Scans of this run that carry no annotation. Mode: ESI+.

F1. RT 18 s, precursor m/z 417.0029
1. [62.982 51]
2. [96.922 72]
3. [112.896 46]
4. [199.991 286]
5. [255.033 118]
6. [269.049 54]
7. [323.020 62]
8. [337.037 64]
9. [359.044 78]
10. [381.026 999]

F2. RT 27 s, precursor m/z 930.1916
1. [91.884 178]
2. [102.910 64]
3. [132.066 216]
4. [143.170 61]
5. [160.061 815]
6. [265.199 71]
7. [287.020 73]
8. [293.098 999]
9. [383.388 75]
10. [924.604 69]

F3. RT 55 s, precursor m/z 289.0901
1. [66.097 44]
2. [67.961 42]
3. [91.882 104]
4. [91.887 46]
5. [231.084 125]
6. [259.196 48]
7. [289.090 999]

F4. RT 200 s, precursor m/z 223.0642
1. [84.065 374]
2. [84.960 567]
3. [160.158 208]
4. [223.063 999]

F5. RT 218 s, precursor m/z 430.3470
1. [91.880 67]
2. [91.886 71]
3. [199.060 46]
4. [199.149 47]
5. [323.268 57]
6. [341.277 112]
7. [358.282 184]
8. [359.289 999]
9. [377.300 299]

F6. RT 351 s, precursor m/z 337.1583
1. [102.043 58]
2. [245.806 68]
3. [251.073 72]
4. [253.089 146]
5. [271.099 239]
6. [273.115 557]
7. [291.126 999]
8. [296.132 136]
9. [309.140 70]
10. [314.142 107]

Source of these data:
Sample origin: Homo sapiens
Acquired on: Q Exactive
Study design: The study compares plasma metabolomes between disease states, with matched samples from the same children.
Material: blood plasma
Extract: methanol-water 4:1
Clinical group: Kawasaki disease, acute illness
Method: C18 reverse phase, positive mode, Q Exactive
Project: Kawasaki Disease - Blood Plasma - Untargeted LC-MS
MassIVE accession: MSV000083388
